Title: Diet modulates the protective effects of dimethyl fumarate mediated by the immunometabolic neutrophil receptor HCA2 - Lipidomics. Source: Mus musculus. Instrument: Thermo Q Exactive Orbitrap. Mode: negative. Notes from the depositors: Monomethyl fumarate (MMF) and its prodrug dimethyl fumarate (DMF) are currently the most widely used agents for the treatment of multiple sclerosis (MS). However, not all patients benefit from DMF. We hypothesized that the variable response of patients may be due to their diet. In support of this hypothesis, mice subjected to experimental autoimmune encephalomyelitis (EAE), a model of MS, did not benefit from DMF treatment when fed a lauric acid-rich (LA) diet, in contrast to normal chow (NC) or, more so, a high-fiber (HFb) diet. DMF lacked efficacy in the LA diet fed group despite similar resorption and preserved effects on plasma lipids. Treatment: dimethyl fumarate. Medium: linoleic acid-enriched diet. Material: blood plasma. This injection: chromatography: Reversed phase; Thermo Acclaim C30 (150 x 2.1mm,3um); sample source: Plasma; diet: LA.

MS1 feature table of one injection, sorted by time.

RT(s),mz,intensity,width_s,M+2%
867,588.900,3.3e5,23,-
867,848.583,2.5e5,12,-
867,680.623,1.9e5,16,-
867,602.916,1.4e5,31,-
867,325.185,1.4e5,58,-
867,916.571,1.2e5,12,-
867,311.203,9.6e4,21,-
867,746.590,9.6e4,29,-
867,702.547,9.5e4,16,-
867,315.042,9.3e4,65,-
867,984.560,8.2e4,15,-
867,732.595,8.0e4,19,-
867,339.201,7.9e4,77,-
867,378.154,7.8e4,21,-
867,1052.546,7.5e4,12,-
867,807.618,6.2e4,12,-
867,802.489,6.1e4,74,-
867,394.892,5.9e4,19,-
867,459.328,5.8e4,56,-
867,806.879,5.7e4,23,-
867,646.859,5.7e4,26,-
867,829.583,5.3e4,24,-
867,510.883,5.3e4,41,-
867,294.180,4.1e4,21,-
867,1377.526,4.1e4,38,-
871,766.543,9.7e5,16,14
871,984.711,9.2e5,16,18
871,768.639,6.5e5,16,14
871,783.640,5.4e5,19,13
871,912.655,4.3e5,19,101
871,784.446,4.0e5,10,-
871,774.417,3.4e5,10,-
871,822.566,2.3e5,16,-
871,882.630,1.8e5,19,-
871,796.590,1.6e5,16,-
871,890.554,1.3e5,16,-
871,726.629,1.2e5,16,-
871,958.542,1.1e5,16,-
871,873.645,9.2e4,24,-
871,311.169,7.2e4,83,-
871,1026.532,6.9e4,19,-
871,896.640,6.2e4,12,-
871,1094.520,5.5e4,16,-
871,527.449,5.5e4,19,-
871,899.587,4.7e4,77,-
873,979.640,4.8e5,19,17
873,796.551,4.2e5,16,-
873,836.643,3.9e5,16,47
873,1470.908,3.4e5,13,-
873,1047.627,2.9e5,19,23
873,1115.614,2.8e5,19,14
873,1052.698,2.4e5,13,-
873,932.526,2.1e5,13,-
873,864.538,2.0e5,16,-
873,1508.924,1.9e5,13,-
873,1183.602,1.7e5,19,24
873,862.600,1.6e5,16,-
873,1251.588,1.1e5,19,-
873,1120.685,1.1e5,13,-
873,982.647,1.1e5,13,-
873,1188.673,1.1e5,13,-
873,656.514,1.0e5,13,-
873,1319.576,9.0e4,19,-
873,1387.563,7.4e4,16,-
873,1074.680,6.9e4,13,-
873,860.602,5.8e4,16,-
873,1455.551,5.3e4,16,-
877,872.582,5.8e5,12,-
877,1016.730,3.5e5,12,-
877,940.571,3.3e5,12,-
877,1008.557,2.5e5,12,-
877,814.601,1.8e5,16,-
877,1076.545,1.8e5,9,-
877,962.651,1.6e5,12,-
877,886.616,1.2e5,12,-
877,954.604,8.8e4,12,-
877,860.852,5.6e4,26,-
877,384.936,5.3e4,26,-
880,818.630,1.0e6,25,13
880,894.662,8.2e5,25,17
880,1030.637,8.8e4,12,-
882,1265.599,6.7e5,19,-
882,846.564,5.8e5,12,-
882,984.625,2.9e5,38,-
882,1051.609,2.8e5,25,-
882,758.609,1.3e5,15,-
885,1943.299,9.4e5,17,-
885,824.663,8.6e5,16,-
885,870.666,7.0e5,16,-
885,915.635,5.7e5,20,-
885,1007.663,3.7e5,22,-
885,2754.954,3.4e5,17,-
885,2823.935,3.0e5,17,-
885,1075.655,2.9e5,25,-
885,802.563,2.7e5,106,-
885,667.515,2.6e5,162,-
885,942.653,2.5e5,25,-
885,1888.324,2.5e5,13,-
885,1945.308,2.4e5,17,-
885,1010.638,2.3e5,25,-
885,865.642,2.3e5,17,-
885,1796.307,2.1e5,20,68
885,1864.288,1.2e5,20,-
888,874.666,9.5e5,17,29
888,901.703,9.1e5,17,-
888,2213.655,5.5e5,13,-
888,2686.976,5.5e5,13,-
888,1660.332,3.6e5,13,92
888,987.633,3.5e5,17,-
888,1728.316,3.1e5,13,89
888,798.598,3.1e5,16,-
888,1684.358,2.9e5,13,-
888,1755.322,2.9e5,17,-
888,2541.970,2.9e5,14,-
888,1821.345,2.5e5,13,-
888,1752.351,2.4e5,17,-
888,2611.964,1.9e5,17,-
888,2594.972,1.9e5,20,-
888,2609.947,1.8e5,20,-
888,1823.316,1.8e5,17,-
888,1657.336,1.6e5,13,-
888,920.676,1.4e5,19,-
888,1866.291,1.2e5,32,-
888,1868.288,1.0e5,20,-
892,1003.605,1.1e6,14,-
892,1645.620,9.7e5,14,-
892,1576.627,9.7e5,14,-
892,2295.567,8.6e5,11,-
892,794.650,7.0e5,17,-
892,742.540,5.6e5,14,-
892,650.610,4.2e5,14,-
892,696.615,4.0e5,11,-
892,2364.560,3.9e5,11,-
892,1238.776,3.6e5,17,-
892,1204.281,3.4e5,11,-
892,1017.621,3.3e5,14,-
892,651.611,3.2e5,11,-
892,704.561,2.3e5,19,-
892,1156.669,2.2e5,13,-
892,1002.604,1.9e5,19,-
892,1105.855,1.4e5,13,-
896,806.609,6.1e5,13,22
896,361.164,4.5e5,53,-
896,1022.737,4.0e5,10,-
896,798.565,3.8e5,13,-
896,916.636,3.0e5,38,-
896,1618.873,3.0e5,17,-
896,293.176,2.9e5,38,-
896,1272.272,2.0e5,14,-
899,800.618,6.7e5,26,16
899,774.602,6.6e5,16,-
899,1811.295,1.8e5,10,-
899,864.613,1.7e5,16,-
902,1712.324,9.5e5,16,59
902,902.611,7.4e5,16,-
902,1279.825,6.2e5,12,-
902,1780.311,6.1e5,15,72
902,886.654,6.1e5,26,-
902,996.615,4.5e5,28,-
902,1848.300,4.0e5,15,-
902,1647.297,3.7e5,16,70
902,1715.285,3.6e5,12,59
902,1916.283,3.2e5,18,60
902,970.599,3.1e5,12,-
902,624.594,3.1e5,12,-
902,670.600,2.5e5,12,-
902,1851.268,2.2e5,12,48
902,1984.269,2.2e5,18,-
902,1052.610,2.1e5,22,-
902,1783.278,2.1e5,12,85
902,1065.606,1.6e5,24,-
902,985.624,1.5e5,35,-
902,655.563,1.5e5,18,-
902,1919.262,1.3e5,22,-
902,1771.280,1.1e5,16,-
902,954.643,9.6e4,24,-
905,754.576,1.1e6,15,-
905,1686.309,8.0e5,12,62
905,1754.295,5.9e5,12,60
905,769.623,5.0e5,12,-
905,863.686,4.7e5,15,-
905,1822.282,4.2e5,20,67
905,913.666,3.8e5,15,-
905,680.620,3.8e5,15,-
905,846.681,3.2e5,12,-
905,1890.267,3.0e5,19,60
905,822.636,2.6e5,12,-
905,957.606,2.1e5,29,-
905,1622.282,1.8e5,12,-
905,1049.639,1.8e5,18,-
905,1958.255,1.7e5,15,64
905,1117.627,1.7e5,19,-
905,875.689,1.6e5,15,-
905,2026.240,1.6e5,15,68
905,2053.256,1.4e5,18,-
905,822.565,1.4e5,15,-
905,2677.929,1.1e5,12,-
905,2121.241,9.0e4,27,-
905,1119.590,8.3e4,22,-
905,1106.572,8.1e4,27,-
908,876.680,1.0e6,13,-
908,848.580,7.2e5,13,-
908,1171.598,6.0e5,22,24
908,1239.584,3.9e5,24,-
908,889.621,2.7e5,18,-
908,916.568,2.6e5,12,-
908,977.590,2.4e5,18,-
908,838.597,2.3e5,12,-
908,1025.592,2.2e5,26,-
908,981.654,2.1e5,15,-
908,1093.581,1.8e5,15,-
908,726.627,1.7e5,13,-
908,984.555,1.7e5,12,-
908,1113.562,1.4e5,12,-
908,976.583,1.3e5,16,-
908,1836.288,1.2e5,13,-
908,1120.597,1.2e5,28,-
908,1161.569,9.0e4,21,-
911,1641.336,8.5e5,9,54
911,1709.321,5.7e5,9,55
911,1777.308,5.4e5,9,49
911,1668.354,3.8e5,9,-
911,1845.297,3.4e5,13,72
911,804.576,3.0e5,26,-
911,1307.572,2.6e5,21,-
911,1913.279,2.4e5,9,-
911,680.576,2.3e5,13,-
911,896.682,1.9e5,15,-
911,1803.321,1.6e5,13,-
911,1375.557,1.6e5,21,-
911,1185.613,1.3e5,19,-
911,1921.256,1.1e5,15,-
911,892.644,1.1e5,19,-
911,951.681,1.0e5,15,-
911,1904.271,8.9e4,12,-
911,1229.556,8.9e4,18,-
911,1256.573,7.2e4,32,-
915,868.689,9.4e5,13,-
915,936.674,6.5e5,16,-
915,936.612,6.3e5,13,76
915,883.692,5.1e5,21,26
915,972.571,4.4e5,13,-
915,1058.636,4.1e5,13,-
915,832.610,3.8e5,69,-
915,1664.348,3.1e5,13,-
915,912.633,2.7e5,16,-
915,646.615,2.4e5,13,-
915,1735.341,2.3e5,13,-
915,1064.602,2.2e5,27,-
915,1004.663,2.1e5,13,-
915,2049.254,2.1e5,13,-
915,707.596,2.0e5,13,-
915,654.605,1.9e5,12,-
915,998.621,6.9e4,24,-
917,1239.832,5.0e5,12,-
917,772.587,3.1e5,24,-
917,1132.590,1.7e5,27,-
917,1443.546,1.2e5,18,-
917,1200.576,1.1e5,21,-
917,826.562,9.2e4,80,-
921,824.665,1.3e5,11,-
923,873.689,8.1e5,11,-
923,804.595,7.7e5,11,-
923,1484.920,5.1e5,14,-
923,1497.925,4.5e5,14,-
923,824.581,2.1e5,14,-
923,1486.927,1.6e5,11,-
923,872.582,1.5e5,11,-
923,943.639,1.5e5,17,-
923,1100.608,1.4e5,11,-
923,920.677,1.2e5,21,-
923,1067.778,1.2e5,14,-
923,892.568,1.1e5,11,-
923,1168.596,1.0e5,11,-
923,970.599,6.7e4,16,-
923,888.614,6.7e4,11,-
923,940.566,6.5e4,16,-
923,384.936,5.2e4,34,-
926,964.634,8.6e5,11,18
926,1076.837,8.3e5,11,25
926,910.658,5.5e5,16,-
926,842.674,4.7e5,11,-
926,946.555,3.6e5,11,-
926,664.590,3.4e5,11,-
926,910.598,3.2e5,11,84
926,618.584,3.0e5,11,-
926,1032.621,3.0e5,11,-
926,944.558,2.6e5,11,-
926,750.547,2.4e5,11,-
926,882.579,2.4e5,14,-
926,968.714,2.1e5,11,-
926,950.566,1.8e5,9,-
926,620.599,1.7e5,17,-
926,927.578,1.7e5,11,-
926,765.605,1.6e5,11,-
926,905.685,1.5e5,11,-
926,978.647,1.5e5,14,-
926,886.617,1.3e5,11,-
926,954.602,6.7e4,11,-
926,924.592,5.9e4,15,-
926,668.518,4.4e4,52,-
926,481.464,4.1e4,34,-
929,814.680,1.0e6,13,14
929,850.653,1.7e5,16,52
929,866.629,1.2e5,16,-
929,1003.608,1.0e5,11,-
929,857.764,7.3e4,11,-
929,880.691,7.3e4,12,-
929,1139.583,6.1e4,12,-
929,1071.596,6.1e4,12,-
929,768.591,5.1e4,12,-
929,938.649,4.2e4,24,-
932,799.670,6.1e5,16,21
932,894.662,3.3e5,21,-
932,1876.324,7.6e4,9,65
932,1739.345,6.5e4,14,90
932,1069.793,6.5e4,17,-
932,1055.625,6.4e4,11,-
932,908.602,6.0e4,11,-
932,1945.316,5.9e4,13,-
932,1670.358,5.8e4,13,-
932,962.650,5.7e4,14,-
932,2012.295,5.0e4,9,-
932,857.591,4.9e4,12,-
932,2080.289,4.8e4,11,-
932,987.637,4.2e4,13,-
934,995.666,7.0e5,16,17
934,1063.654,5.1e5,16,11
934,1131.640,3.6e5,16,17
934,1199.628,3.2e5,16,-
934,840.615,2.7e5,14,-
934,1333.590,2.5e5,19,62
934,814.600,2.5e5,14,-
934,1401.577,2.1e5,19,63
934,1266.605,2.0e5,19,-
934,666.606,1.7e5,11,-
934,1469.566,1.5e5,16,77
934,1187.584,1.0e5,14,-
934,1537.552,9.2e4,21,-
934,1347.608,7.1e4,35,71
934,1255.571,6.8e4,19,-
934,1605.539,6.4e4,16,-
934,1808.339,6.4e4,13,-
934,1483.583,6.2e4,29,70
934,1213.645,6.0e4,20,-
934,1391.549,5.5e4,14,-
934,1009.680,5.4e4,18,-
934,1551.571,5.2e4,27,-
934,1607.556,5.1e4,10,-
934,1161.738,4.8e4,13,-
934,1673.530,4.8e4,13,-
934,1281.632,4.8e4,18,-
934,1122.610,4.6e4,19,-
934,1459.532,4.4e4,13,-
936,1323.558,7.1e4,22,-
936,1257.579,7.0e4,16,-
936,1415.595,6.6e4,26,-
936,1325.567,6.0e4,16,-
936,1077.667,5.1e4,23,-
936,1147.617,5.0e4,15,-
936,1080.642,4.4e4,10,-
936,1350.574,4.1e4,11,-
938,980.660,7.7e4,27,-
938,1145.657,4.6e4,39,-
940,912.673,3.8e5,27,-
940,804.578,2.3e5,93,-
940,1564.911,1.9e5,13,45
940,640.591,1.8e5,11,-
940,1383.875,1.3e5,13,-
940,594.585,1.1e5,11,-
940,1632.894,9.3e4,8,-
940,1451.863,6.3e4,11,-
940,842.627,5.8e4,18,-
940,657.581,4.9e4,8,-
942,512.801,1.6e5,54,-
942,1004.729,5.8e4,10,-
942,794.571,5.8e4,10,-
942,510.806,4.1e4,42,-
945,782.610,1.0e6,15,15
945,833.679,9.8e5,15,12
945,700.605,9.0e5,14,-
945,806.611,6.0e5,23,-
945,727.624,5.1e5,14,14
945,939.683,4.1e5,17,18
945,702.606,3.2e5,23,-
945,637.591,2.9e5,10,-
945,1007.671,2.1e5,17,-
945,850.599,2.1e5,12,-
945,811.674,1.9e5,15,-
945,754.660,1.6e5,12,-
945,1075.659,1.6e5,23,-
945,778.621,1.5e5,10,-
945,773.656,1.5e5,15,-
945,874.599,1.4e5,17,-
945,591.586,1.2e5,12,-
945,864.615,1.2e5,13,-
945,752.563,1.1e5,12,-
945,958.812,1.1e5,10,-
945,1211.634,1.1e5,34,-
945,1279.620,1.1e5,32,-
